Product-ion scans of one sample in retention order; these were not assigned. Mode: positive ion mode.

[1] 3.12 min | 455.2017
<pre>
296.114 (100)
178.088 (84)
132.084 (66)
201.125 (24)
278.102 (18)
200.136 (18)
297.115 (15)
120.085 (11)
180.087 (10)
291.171 (10)
179.089 (10)
133.088 (8)
228.135 (8)
105.075 (8)
</pre>

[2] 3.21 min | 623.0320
<pre>
540.006 (100)
623.032 (95)
477.989 (39)
558.018 (34)
475.993 (24)
393.970 (23)
455.988 (19)
415.972 (15)
413.976 (13)
541.008 (11)
331.954 (10)
351.961 (9)
457.983 (7)
289.944 (6)
</pre>

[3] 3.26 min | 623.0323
<pre>
540.006 (100)
623.031 (98)
477.989 (37)
558.017 (32)
393.970 (23)
475.994 (23)
455.987 (20)
415.971 (14)
413.976 (14)
541.008 (12)
331.954 (11)
351.959 (10)
289.944 (7)
457.983 (6)
</pre>

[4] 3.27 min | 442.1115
<pre>
268.096 (100)
395.076 (48)
269.102 (32)
377.071 (20)
351.047 (16)
116.074 (13)
369.057 (13)
199.181 (11)
185.168 (9)
266.081 (9)
396.078 (9)
277.087 (7)
264.127 (6)
326.136 (6)
</pre>

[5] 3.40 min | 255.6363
<pre>
127.036 (100)
186.108 (73)
230.096 (27)
202.108 (15)
102.099 (14)
185.098 (12)
139.043 (11)
100.027 (9)
123.121 (8)
235.170 (7)
196.134 (7)
143.035 (7)
135.121 (7)
154.125 (6)
</pre>

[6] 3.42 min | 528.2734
<pre>
185.100 (100)
184.092 (49)
484.282 (28)
186.106 (27)
127.036 (20)
485.286 (8)
407.201 (4)
187.096 (4)
126.029 (3)
528.275 (3)
228.082 (3)
230.097 (3)
229.090 (2)
</pre>

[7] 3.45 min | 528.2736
<pre>
185.101 (100)
484.282 (35)
186.108 (22)
184.092 (18)
127.037 (17)
229.155 (16)
485.292 (13)
407.199 (9)
187.110 (8)
213.160 (7)
230.094 (7)
277.174 (7)
425.213 (5)
126.028 (5)
</pre>

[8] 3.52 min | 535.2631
<pre>
403.220 (100)
404.214 (43)
386.193 (14)
405.215 (14)
192.102 (12)
357.216 (12)
358.215 (12)
203.149 (8)
159.125 (6)
189.092 (6)
173.128 (6)
175.088 (6)
145.103 (5)
368.174 (5)
</pre>

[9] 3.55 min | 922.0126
<pre>
922.017 (100)
302.100 (12)
790.005 (4)
213.120 (4)
152.071 (4)
226.117 (4)
327.086 (3)
303.116 (3)
261.019 (2)
613.229 (2)
434.154 (2)
631.241 (2)
295.145 (2)
677.965 (2)
</pre>

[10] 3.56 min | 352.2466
<pre>
114.133 (100)
233.167 (41)
175.121 (30)
192.102 (26)
100.117 (22)
302.216 (16)
185.107 (15)
120.082 (15)
115.135 (12)
128.109 (10)
261.158 (10)
285.187 (7)
284.044 (6)
262.163 (5)
</pre>

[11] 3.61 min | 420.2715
<pre>
296.196 (100)
211.146 (74)
143.084 (47)
115.090 (28)
228.135 (23)
183.151 (22)
381.251 (18)
297.184 (16)
212.154 (15)
382.247 (12)
214.155 (11)
357.200 (11)
377.190 (11)
101.075 (10)
</pre>

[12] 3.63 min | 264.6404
<pre>
186.106 (100)
127.037 (70)
230.094 (33)
185.101 (25)
147.083 (15)
207.070 (12)
128.041 (12)
188.105 (11)
133.064 (10)
187.101 (9)
95.087 (9)
120.062 (9)
135.043 (9)
143.036 (9)
</pre>

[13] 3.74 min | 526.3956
<pre>
215.177 (100)
199.182 (30)
227.175 (21)
216.179 (15)
118.128 (9)
197.163 (7)
185.097 (4)
128.108 (4)
185.168 (3)
228.180 (3)
97.071 (3)
259.125 (3)
200.187 (3)
484.294 (2)
</pre>

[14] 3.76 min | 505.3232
<pre>
296.196 (100)
313.188 (63)
211.144 (57)
242.150 (41)
185.129 (40)
381.248 (25)
157.135 (25)
285.192 (21)
299.170 (20)
183.151 (16)
214.120 (16)
398.238 (14)
215.141 (13)
243.153 (12)
</pre>

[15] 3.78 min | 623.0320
<pre>
540.007 (100)
623.032 (87)
477.989 (39)
558.017 (32)
475.993 (25)
393.970 (23)
455.987 (19)
415.972 (13)
413.976 (13)
541.009 (12)
331.954 (11)
351.959 (9)
289.944 (7)
457.982 (7)
</pre>

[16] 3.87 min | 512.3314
<pre>
296.196 (100)
242.150 (86)
327.202 (80)
211.145 (54)
381.248 (35)
299.207 (29)
183.151 (25)
185.131 (24)
228.135 (20)
157.136 (17)
297.199 (16)
328.205 (15)
243.153 (12)
412.255 (12)
</pre>

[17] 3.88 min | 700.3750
<pre>
422.209 (100)
275.176 (64)
100.117 (44)
535.291 (34)
423.212 (25)
247.182 (22)
358.213 (17)
295.110 (16)
214.088 (16)
261.129 (14)
408.196 (14)
276.180 (13)
536.294 (11)
424.209 (9)
</pre>

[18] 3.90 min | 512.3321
<pre>
296.197 (100)
242.151 (85)
327.201 (75)
211.146 (58)
381.249 (33)
185.130 (30)
183.151 (27)
299.206 (21)
228.135 (15)
297.199 (15)
328.205 (13)
157.138 (12)
243.154 (11)
412.253 (11)
</pre>

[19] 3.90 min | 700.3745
<pre>
422.210 (100)
275.176 (63)
100.117 (47)
423.214 (32)
535.296 (32)
247.182 (28)
358.210 (20)
295.110 (20)
214.085 (16)
536.295 (15)
276.175 (12)
279.167 (11)
248.184 (10)
471.292 (10)
</pre>

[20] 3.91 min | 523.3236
<pre>
185.101 (100)
327.202 (79)
230.098 (71)
186.106 (66)
242.153 (53)
127.036 (23)
185.133 (22)
459.311 (21)
187.115 (19)
203.147 (15)
328.204 (15)
413.259 (14)
285.201 (13)
211.148 (13)
</pre>

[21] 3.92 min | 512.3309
<pre>
296.197 (100)
242.150 (85)
327.203 (76)
211.146 (57)
157.135 (33)
299.208 (31)
183.151 (30)
313.187 (24)
185.131 (24)
381.245 (23)
228.136 (19)
284.202 (16)
243.156 (16)
214.160 (15)
</pre>

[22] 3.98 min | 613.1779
<pre>
136.042 (100)
186.059 (79)
185.073 (70)
120.049 (66)
164.036 (58)
204.063 (56)
182.044 (44)
210.039 (42)
283.073 (35)
203.084 (34)
249.086 (27)
323.181 (19)
311.067 (19)
311.088 (18)
</pre>

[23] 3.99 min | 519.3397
<pre>
296.197 (100)
341.218 (69)
242.149 (64)
211.146 (55)
381.249 (54)
327.202 (34)
185.130 (28)
183.151 (25)
313.223 (24)
157.134 (15)
299.207 (15)
243.153 (13)
297.200 (12)
509.307 (9)
</pre>

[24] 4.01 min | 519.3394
<pre>
242.151 (100)
296.197 (89)
211.145 (75)
327.202 (50)
341.216 (49)
381.249 (40)
183.152 (34)
185.131 (31)
185.101 (26)
299.209 (18)
297.200 (17)
313.224 (16)
157.137 (15)
426.268 (12)
</pre>

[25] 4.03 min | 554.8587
<pre>
327.202 (100)
296.197 (76)
412.255 (63)
211.145 (36)
381.249 (31)
157.136 (19)
413.258 (16)
497.309 (15)
270.183 (14)
328.204 (14)
228.134 (13)
297.198 (13)
183.151 (12)
185.130 (12)
</pre>

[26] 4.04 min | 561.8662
<pre>
296.196 (100)
341.219 (85)
426.270 (73)
381.247 (58)
211.145 (50)
327.200 (34)
183.150 (19)
297.199 (19)
171.152 (19)
199.144 (18)
511.324 (17)
313.186 (16)
427.273 (15)
412.253 (15)
</pre>

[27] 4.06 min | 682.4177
<pre>
275.176 (100)
388.258 (57)
501.342 (55)
247.181 (49)
100.118 (41)
276.180 (17)
389.262 (16)
502.346 (14)
357.216 (9)
295.167 (8)
248.187 (7)
404.254 (7)
227.176 (7)
517.339 (5)
</pre>

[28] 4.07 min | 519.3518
<pre>
100.118 (100)
275.175 (64)
247.181 (56)
132.106 (20)
388.259 (12)
276.176 (10)
233.163 (10)
473.329 (7)
248.186 (7)
245.187 (6)
101.119 (5)
185.100 (5)
203.145 (4)
261.162 (4)
</pre>

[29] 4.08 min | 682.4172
<pre>
275.175 (100)
388.259 (69)
501.342 (61)
247.181 (55)
100.118 (45)
276.177 (21)
389.262 (20)
502.344 (19)
248.184 (10)
210.150 (9)
357.215 (8)
295.166 (8)
227.176 (8)
142.090 (6)
</pre>

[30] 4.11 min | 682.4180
<pre>
275.176 (100)
388.259 (64)
247.180 (58)
100.117 (58)
501.344 (55)
502.344 (22)
389.262 (17)
276.178 (15)
357.216 (11)
248.184 (11)
295.164 (10)
227.178 (10)
142.088 (7)
210.153 (7)
</pre>

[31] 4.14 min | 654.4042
<pre>
299.171 (100)
296.196 (76)
398.240 (66)
200.105 (58)
612.413 (47)
381.250 (44)
384.226 (37)
509.310 (34)
285.156 (30)
211.144 (24)
339.177 (24)
611.350 (23)
214.155 (21)
300.174 (20)
</pre>

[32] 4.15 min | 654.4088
<pre>
299.171 (100)
296.197 (65)
200.103 (49)
381.245 (48)
398.238 (41)
509.306 (29)
384.225 (27)
612.407 (25)
483.287 (23)
215.145 (19)
211.146 (18)
611.347 (16)
512.284 (14)
594.378 (14)
</pre>

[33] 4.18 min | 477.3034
<pre>
477.306 (100)
237.159 (21)
431.160 (15)
235.148 (15)
475.289 (14)
145.107 (13)
256.133 (12)
263.188 (11)
135.087 (11)
157.087 (10)
213.130 (10)
217.121 (10)
177.104 (10)
185.092 (10)
</pre>

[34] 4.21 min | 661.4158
<pre>
299.171 (100)
296.196 (81)
398.237 (65)
381.251 (51)
612.414 (47)
200.106 (41)
483.294 (30)
211.147 (23)
509.308 (23)
214.155 (22)
300.172 (21)
625.373 (18)
613.409 (18)
215.139 (17)
</pre>

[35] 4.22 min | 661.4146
<pre>
299.173 (100)
381.249 (81)
612.402 (78)
200.105 (67)
296.193 (63)
483.292 (50)
398.236 (48)
497.329 (43)
215.137 (31)
313.185 (31)
384.220 (26)
602.019 (25)
271.165 (23)
626.376 (23)
</pre>

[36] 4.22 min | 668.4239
<pre>
296.197 (100)
327.201 (81)
412.252 (71)
228.135 (69)
381.251 (68)
612.413 (54)
313.188 (50)
214.119 (45)
497.308 (42)
426.271 (41)
214.156 (37)
622.026 (32)
511.320 (31)
211.145 (27)
</pre>

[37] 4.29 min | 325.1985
<pre>
325.197 (100)
307.186 (13)
165.057 (6)
255.133 (5)
267.156 (4)
215.003 (4)
174.109 (4)
195.119 (3)
216.152 (3)
259.131 (3)
300.145 (3)
151.109 (3)
153.055 (3)
323.186 (3)
</pre>

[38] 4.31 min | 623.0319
<pre>
623.033 (100)
540.006 (98)
558.017 (37)
477.989 (36)
475.994 (22)
393.971 (21)
455.987 (19)
415.972 (14)
413.976 (14)
331.953 (13)
541.008 (12)
351.959 (10)
457.984 (7)
353.954 (6)
</pre>

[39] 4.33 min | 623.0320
<pre>
540.007 (100)
623.032 (100)
477.990 (43)
558.016 (34)
393.971 (26)
475.994 (24)
455.988 (20)
413.976 (17)
415.973 (15)
541.009 (12)
331.954 (12)
351.960 (9)
457.981 (7)
289.943 (7)
</pre>

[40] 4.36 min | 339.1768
<pre>
339.178 (100)
321.161 (24)
161.139 (4)
323.169 (4)
195.179 (4)
143.097 (4)
225.138 (4)
140.998 (3)
202.103 (3)
163.117 (3)
275.113 (3)
257.079 (3)
275.026 (3)
215.146 (3)
</pre>

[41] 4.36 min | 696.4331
<pre>
114.133 (100)
418.269 (69)
305.184 (43)
531.352 (40)
284.197 (38)
419.269 (18)
277.191 (17)
532.355 (17)
397.279 (16)
306.186 (11)
115.135 (9)
369.253 (8)
285.198 (6)
398.281 (6)
</pre>

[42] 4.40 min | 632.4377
<pre>
275.176 (100)
388.257 (69)
100.118 (67)
241.192 (59)
501.342 (55)
247.181 (49)
467.357 (39)
354.273 (36)
213.197 (35)
276.178 (19)
502.345 (18)
389.262 (16)
227.176 (14)
468.361 (11)
</pre>

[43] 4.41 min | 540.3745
<pre>
215.176 (100)
241.153 (73)
216.176 (13)
326.204 (11)
118.127 (10)
305.173 (10)
242.159 (10)
197.161 (4)
306.178 (4)
327.203 (3)
116.075 (3)
100.081 (3)
128.069 (3)
123.121 (2)
</pre>

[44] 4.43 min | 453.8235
<pre>
211.145 (100)
215.175 (97)
324.227 (67)
291.172 (56)
183.152 (55)
196.098 (39)
171.153 (38)
199.152 (37)
173.136 (22)
107.093 (20)
213.167 (18)
109.107 (17)
275.122 (16)
417.266 (16)
</pre>

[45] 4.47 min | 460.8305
<pre>
215.176 (100)
211.145 (91)
324.227 (74)
183.151 (38)
213.160 (37)
185.166 (36)
409.280 (26)
325.230 (15)
298.212 (12)
118.127 (10)
216.178 (8)
212.149 (7)
310.213 (6)
437.310 (6)
</pre>

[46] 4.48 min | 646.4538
<pre>
114.132 (100)
368.290 (43)
255.207 (31)
481.373 (26)
289.190 (23)
402.277 (19)
515.357 (15)
227.214 (15)
482.377 (10)
115.135 (10)
261.195 (10)
210.150 (9)
516.369 (9)
369.295 (9)
</pre>

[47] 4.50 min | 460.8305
<pre>
211.144 (100)
215.176 (95)
324.227 (70)
183.150 (39)
213.161 (38)
185.166 (22)
409.283 (17)
216.179 (14)
212.147 (12)
325.234 (12)
197.130 (10)
298.210 (8)
118.129 (8)
410.282 (5)
</pre>

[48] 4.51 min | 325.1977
<pre>
325.197 (100)
307.187 (13)
323.182 (3)
308.189 (2)
165.053 (2)
</pre>

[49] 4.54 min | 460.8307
<pre>
211.145 (100)
215.176 (92)
324.227 (83)
183.151 (43)
185.166 (40)
213.160 (35)
409.280 (26)
212.148 (16)
325.231 (14)
216.178 (11)
298.213 (10)
118.127 (10)
410.283 (7)
423.296 (6)
</pre>

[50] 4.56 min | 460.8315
<pre>
211.145 (100)
215.177 (82)
324.227 (67)
183.151 (41)
185.166 (36)
213.161 (25)
212.148 (23)
409.282 (19)
325.230 (18)
298.211 (9)
216.179 (8)
184.154 (6)
118.127 (6)
423.293 (6)
</pre>

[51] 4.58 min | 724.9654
<pre>
381.250 (100)
327.202 (96)
426.272 (86)
612.406 (72)
296.195 (67)
610.391 (46)
412.254 (45)
511.318 (41)
509.303 (39)
525.341 (38)
214.155 (31)
523.316 (29)
211.144 (28)
608.368 (23)
</pre>

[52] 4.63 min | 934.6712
<pre>
409.281 (100)
324.227 (57)
720.498 (47)
635.447 (40)
636.450 (29)
721.506 (25)
312.229 (24)
522.364 (22)
410.284 (21)
211.144 (19)
227.174 (14)
550.395 (12)
325.231 (11)
523.376 (9)
</pre>

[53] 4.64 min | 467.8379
<pre>
211.146 (100)
215.176 (77)
324.228 (70)
199.182 (44)
183.151 (41)
227.176 (35)
409.279 (25)
118.128 (15)
325.232 (15)
212.149 (12)
216.178 (11)
312.226 (9)
229.189 (6)
437.311 (6)
</pre>

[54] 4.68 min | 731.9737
<pre>
327.203 (100)
381.246 (83)
296.198 (71)
612.401 (66)
426.270 (61)
412.256 (58)
610.392 (54)
341.220 (51)
525.338 (45)
440.276 (39)
328.206 (33)
511.316 (28)
397.281 (27)
427.270 (27)
</pre>

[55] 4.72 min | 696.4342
<pre>
128.147 (100)
114.132 (83)
416.288 (55)
529.374 (48)
428.253 (39)
158.120 (34)
303.208 (31)
417.293 (23)
289.190 (20)
305.185 (14)
129.151 (13)
429.255 (12)
530.376 (12)
696.433 (11)
</pre>

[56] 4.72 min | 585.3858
<pre>
214.120 (100)
215.176 (79)
305.169 (73)
327.204 (72)
440.287 (43)
303.155 (22)
525.341 (18)
558.021 (16)
328.201 (16)
215.126 (14)
306.172 (14)
237.160 (14)
324.234 (11)
412.288 (10)
</pre>

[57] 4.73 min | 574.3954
<pre>
215.177 (100)
214.120 (75)
327.201 (52)
440.286 (32)
324.226 (30)
211.145 (19)
525.336 (18)
409.280 (14)
216.181 (11)
118.127 (10)
215.123 (8)
183.151 (7)
441.288 (6)
325.234 (6)
</pre>

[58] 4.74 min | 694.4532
<pre>
114.131 (100)
128.147 (93)
416.290 (85)
529.376 (65)
289.192 (38)
417.294 (30)
303.204 (27)
530.373 (26)
428.251 (24)
275.214 (19)
158.121 (18)
279.168 (13)
357.217 (11)
290.191 (10)
</pre>

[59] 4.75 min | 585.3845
<pre>
215.178 (100)
214.116 (39)
303.157 (30)
327.207 (28)
216.179 (27)
558.012 (27)
228.140 (26)
341.219 (25)
184.076 (22)
305.170 (21)
211.148 (19)
412.294 (19)
454.297 (18)
542.320 (16)
</pre>

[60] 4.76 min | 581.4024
<pre>
215.176 (100)
228.135 (43)
341.216 (35)
454.301 (29)
539.352 (17)
211.145 (16)
324.224 (14)
216.179 (13)
409.282 (10)
455.303 (10)
342.222 (7)
183.149 (5)
312.224 (5)
540.347 (4)
</pre>

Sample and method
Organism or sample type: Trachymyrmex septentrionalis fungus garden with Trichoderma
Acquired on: impact
Study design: Extracts of Trachymyrmex septentrionalis fungus garden and ants (adults, and treated groups) colonized or treated with three Trichoderma strains, compared with PBS control. The design aims to profile metabolites produced by Trichoderma in fungus gardens.
Extract: dichloromethane-methanol 2:1
Material: fungus garden
Treatment: Trichoderma sp. JKS1921
Dataset: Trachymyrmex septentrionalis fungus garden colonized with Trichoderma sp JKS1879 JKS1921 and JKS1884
